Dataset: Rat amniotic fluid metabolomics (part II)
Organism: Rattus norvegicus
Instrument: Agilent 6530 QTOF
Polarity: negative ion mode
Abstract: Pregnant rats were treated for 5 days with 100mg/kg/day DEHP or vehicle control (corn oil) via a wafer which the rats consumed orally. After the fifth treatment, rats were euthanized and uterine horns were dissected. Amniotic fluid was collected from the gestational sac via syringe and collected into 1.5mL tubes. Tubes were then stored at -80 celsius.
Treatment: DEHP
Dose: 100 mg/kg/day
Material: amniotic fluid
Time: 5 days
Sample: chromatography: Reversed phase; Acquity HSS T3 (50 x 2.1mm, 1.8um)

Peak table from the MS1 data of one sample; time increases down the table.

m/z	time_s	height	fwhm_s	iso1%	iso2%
148.931	1367	1.0e3	3	-	-
460.216	1367	1.0e3	8	-	-
368.892	1367	9.1e2	4	-	-
370.243	1368	3.3e3	19	-	-
283.263	1368	2.7e3	7	22	-
115.954	1368	1.2e3	7	-	-
445.326	1368	1.2e3	6	-	-
231.932	1368	9.9e2	7	-	-
814.459	1368	9.6e2	24	49	-
299.258	1368	3.3e3	3	-	-
381.428	1368	1.3e3	5	-	-
467.167	1368	1.1e3	7	-	-
803.426	1368	9.8e2	8	-	-
651.123	1369	9.2e2	3	-	-
605.367	1369	3.7e3	4	-	-
460.204	1369	1.2e3	4	-	-
793.366	1369	1.1e3	2	44	-
132.941	1370	4.2e3	61	-	-
670.430	1370	4.1e3	3	-	-
409.166	1370	3.2e3	4	42	-
372.144	1370	2.8e3	4	-	-
101.024	1370	2.4e3	160	-	-
488.158	1370	1.8e3	9	-	-
724.421	1370	1.8e3	3	-	-
708.421	1370	1.2e3	3	-	-
607.363	1370	1.1e3	4	-	-
466.182	1370	1.1e3	16	-	-
589.394	1370	9.7e2	5	-	-
511.473	1370	4.6e3	4	34	-
291.209	1370	4.5e3	3	-	-
684.442	1370	4.4e3	3	55	-
115.921	1370	3.5e3	4	-	-
811.676	1370	3.3e3	3	55	-
726.388	1370	3.3e3	3	68	74
412.125	1370	3.2e3	3	-	-
401.161	1370	3.1e3	3	29	-
381.105	1370	3.1e3	4	-	-
414.124	1370	3.1e3	2	-	-
504.171	1370	3.0e3	7	-	-
653.387	1370	2.9e3	4	43	29
371.159	1370	2.9e3	3	-	-
941.633	1370	2.9e3	3	65	-
418.161	1370	2.8e3	5	42	-
390.128	1370	2.8e3	3	-	-
879.663	1370	2.3e3	3	70	-
592.406	1370	2.1e3	3	53	-
442.168	1370	2.1e3	6	-	-
449.163	1370	2.1e3	3	-	-
450.163	1370	2.1e3	5	-	-
354.157	1370	1.9e3	2	-	-
256.379	1370	1.8e3	5	-	-
464.181	1370	1.8e3	5	-	-
191.861	1370	1.7e3	3	-	-
585.395	1370	1.7e3	4	38	41
947.653	1370	1.6e3	3	-	-
490.150	1370	1.6e3	4	-	-
681.382	1370	1.5e3	4	-	-
198.930	1370	1.5e3	35	-	-
215.033	1370	1.4e3	23	-	-
935.618	1370	1.3e3	3	66	59
659.401	1370	1.3e3	3	-	-
891.617	1370	1.2e3	3	-	-
153.870	1370	1.2e3	4	-	-
434.139	1370	1.2e3	2	-	-
848.655	1370	1.2e3	4	69	-
188.903	1370	1.1e3	19	-	-
682.404	1370	1.0e3	4	-	-
812.480	1370	1.0e3	10	-	-
672.423	1370	1.0e3	2	-	-
506.153	1370	1.0e3	3	-	-
736.416	1370	9.9e2	3	-	-
863.612	1370	9.9e2	3	-	-
452.167	1370	9.2e2	7	-	-
397.235	1371	4.9e3	4	-	-
242.176	1371	3.3e3	3	-	-
722.438	1371	3.1e3	4	49	-
731.399	1371	3.1e3	5	-	-
607.469	1371	2.3e3	3	-	-
443.155	1371	2.2e3	6	-	-
725.390	1371	1.9e3	5	-	-
278.153	1371	1.7e3	4	-	-
668.410	1371	1.6e3	3	-	-
652.399	1371	1.6e3	4	-	-
325.208	1371	1.4e3	4	-	-
351.224	1371	1.4e3	2	-	-
687.421	1371	1.1e3	4	-	-
385.102	1371	4.1e3	5	-	-
615.396	1371	3.7e3	5	35	22
459.196	1371	3.1e3	6	-	-
387.103	1371	1.8e3	6	-	-
737.424	1371	1.6e3	4	54	-
799.388	1371	1.4e3	4	-	-
479.084	1371	1.2e3	5	-	-
511.136	1371	1.1e3	7	-	-
712.432	1371	1.0e3	5	-	-
407.166	1371	9.1e2	3	-	-
521.166	1372	3.5e3	6	37	-
515.148	1372	1.9e3	7	-	-
606.370	1372	1.7e3	5	-	-
675.533	1372	1.3e3	7	-	-
